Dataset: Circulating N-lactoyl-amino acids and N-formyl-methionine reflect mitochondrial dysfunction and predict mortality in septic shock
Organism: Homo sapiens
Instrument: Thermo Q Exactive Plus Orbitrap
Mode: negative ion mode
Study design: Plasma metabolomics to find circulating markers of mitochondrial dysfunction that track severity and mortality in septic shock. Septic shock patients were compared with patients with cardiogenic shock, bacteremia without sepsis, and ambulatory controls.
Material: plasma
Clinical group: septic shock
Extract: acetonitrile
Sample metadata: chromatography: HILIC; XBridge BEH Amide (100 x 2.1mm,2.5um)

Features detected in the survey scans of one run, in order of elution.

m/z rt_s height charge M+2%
255.160 130 1.5e5 - -
819.211 130 1.1e5 - -
235.084 130 1.1e5 - -
435.054 130 1.0e5 - -
389.270 130 8.5e4 - -
207.051 130 8.1e4 - -
656.273 130 7.1e4 - -
207.066 130 6.7e4 - -
96.415 130 6.0e4 - -
139.040 130 5.2e4 - -
85.005 131 9.5e5 - -
112.015 131 7.2e5 - -
871.327 131 5.4e5 1 -
72.993 131 4.1e5 - -
115.004 131 3.3e5 - -
100.004 131 3.2e5 - -
212.075 131 3.2e5 - -
516.543 131 2.7e5 1 -
255.070 131 2.0e5 - -
71.014 131 1.6e5 - -
601.172 131 1.3e5 - -
299.103 131 1.2e5 - -
254.922 131 1.0e5 - -
117.056 131 9.6e4 - -
413.054 131 8.6e4 - -
94.066 131 8.1e4 - -
167.066 131 7.4e4 - -
132.020 131 6.0e4 - -
232.922 131 5.2e4 - -
433.382 131 5.0e4 - -
225.113 131 4.8e4 - -
167.083 131 4.6e4 - -
156.001 131 4.2e4 - -
93.035 133 7.0e5 - -
142.917 133 5.2e5 - -
211.072 133 3.0e5 - -
598.160 133 2.1e5 - -
221.118 133 9.1e4 - -
141.067 133 8.3e4 - -
140.986 133 7.8e4 - -
255.621 133 6.3e4 - -
573.344 133 5.9e4 - -
102.056 133 3.8e4 - -
490.176 134 4.0e5 1 -
353.179 134 3.0e5 - -
186.023 134 9.3e4 - -
257.078 134 8.1e4 - -
613.147 134 8.1e4 - -
135.020 134 4.6e4 - -
115.051 134 4.5e4 - -
151.051 135 4.5e5 - -
224.763 135 1.3e5 - -
200.129 135 1.1e5 - -
135.045 135 6.2e4 - -
411.056 135 4.8e4 - -
102.028 135 4.7e4 - -
178.844 136 3.4e5 - -
180.842 136 3.4e5 - -
93.010 136 2.1e5 - -
353.190 136 1.5e5 - -
113.036 136 1.4e5 - -
211.061 136 1.0e5 - -
105.038 136 6.7e4 - -
449.082 136 4.4e4 - -
85.005 137 9.0e5 - -
454.172 137 2.8e5 1 -
111.020 137 2.5e5 - -
137.024 137 1.4e5 - -
449.255 137 1.0e5 - -
345.155 137 9.2e4 - -
265.075 137 8.6e4 - -
113.061 137 7.3e4 - -
846.621 137 5.5e4 - -
600.139 137 4.8e4 - -
564.350 137 4.4e4 - -
101.025 138 9.3e5 - -
580.362 138 8.3e5 1 -
222.765 138 1.6e5 - -
199.134 138 1.5e5 - -
200.031 138 1.2e5 - -
583.382 138 1.1e5 - -
78.594 138 1.0e5 - -
191.108 138 5.2e4 - -
335.152 138 5.1e4 - -
579.250 138 4.7e4 - -
436.283 138 3.9e4 - -
300.136 138 3.8e4 - -
145.087 140 5.0e5 - -
435.163 140 1.9e5 - -
352.947 140 1.6e5 - -
88.292 140 1.4e5 - -
715.315 140 1.2e5 - -
437.143 140 1.0e5 - -
133.066 140 1.0e5 - -
453.086 140 8.7e4 - -
106.044 140 7.8e4 - -
332.134 140 6.7e4 - -
87.020 140 6.7e4 - -
848.492 140 6.6e4 - -
554.200 140 6.5e4 - -
131.076 140 5.0e4 - -
729.311 140 5.0e4 - -
819.595 140 4.9e4 - -
467.154 140 4.7e4 - -
451.138 140 3.6e4 - -
578.347 141 7.5e5 - -
389.138 141 7.0e5 1 30
537.331 141 3.1e5 1 -
438.177 141 2.2e5 1 -
124.040 141 1.5e5 - -
272.169 141 1.3e5 - -
561.331 141 1.2e5 1 -
483.187 141 1.2e5 - -
556.352 141 9.8e4 - -
556.327 141 8.2e4 - -
353.372 141 7.7e4 - -
78.706 141 7.6e4 - -
532.151 141 6.6e4 - -
844.607 141 5.5e4 - -
540.331 141 5.3e4 - -
816.576 141 5.2e4 - -
255.114 141 4.1e4 - -
465.188 141 3.9e4 - -
267.124 142 4.0e5 1 -
329.166 142 1.9e5 - -
370.136 142 1.4e5 2 -
192.067 142 1.0e5 - -
590.261 142 5.2e4 - -
535.315 142 4.3e4 - -
174.056 143 4.4e5 - -
229.145 143 2.3e5 - -
461.291 143 1.7e5 - -
357.207 143 1.3e5 - -
182.093 143 9.0e4 - -
309.207 143 8.7e4 - -
479.297 143 8.4e4 - -
524.279 143 5.5e4 - -
457.172 143 5.1e4 - -
459.297 143 4.6e4 - -
274.185 143 3.8e4 - -
216.063 143 3.8e4 - -
127.034 143 3.7e4 - -
943.638 143 3.6e4 - -
160.040 143 3.6e4 - -
172.142 143 3.2e4 - -
163.043 143 3.1e4 - -
159.066 143 3.1e4 - -
802.475 144 1.0e6 1 13
204.067 144 7.7e5 1 -
130.066 144 2.7e5 1 -
552.331 144 2.4e5 - -
480.310 144 1.8e5 1 -
500.278 144 1.4e5 1 -
74.025 144 1.1e5 - -
346.087 144 9.9e4 - -
241.075 144 9.3e4 - -
221.067 144 4.4e4 - -
343.213 144 3.9e4 - -
181.087 144 3.6e4 - -
181.054 146 1.3e5 - -
168.067 146 1.3e5 - -
172.958 146 1.0e5 - -
136.892 146 6.7e4 - -
355.140 146 4.7e4 - -
83.025 147 7.1e5 - -
155.002 147 6.2e5 - -
94.981 147 3.8e5 - -
166.051 147 2.4e5 - -
157.062 147 6.6e4 - -
165.041 147 6.5e4 - -
76.970 147 6.3e4 - -
104.026 147 5.6e4 - -
213.150 147 3.8e4 - -
175.061 148 4.4e5 - -
156.991 148 3.5e5 - -
478.294 148 3.0e5 - -
175.098 148 2.0e5 - -
235.082 148 1.1e5 - -
227.067 148 1.1e5 - -
237.096 148 8.7e4 - -
546.284 148 5.2e4 - -
158.939 148 5.1e4 - -
241.181 148 5.0e4 - -
132.946 148 4.9e4 - -
506.265 148 4.5e4 - -
150.056 148 3.9e4 - -
464.310 148 3.0e4 - -
73.030 149 9.3e5 - -
748.359 149 7.1e5 - -
255.631 149 6.0e5 2 -
528.233 149 3.5e5 1 103
530.310 149 3.2e5 1 -
470.289 149 1.5e5 1 -
750.364 149 9.0e4 - -
966.472 149 6.2e4 - -
526.315 149 5.6e4 - -
606.337 149 5.3e4 - -
476.278 150 1.9e5 - -
145.014 150 9.0e4 - -
321.041 151 9.9e5 1 -
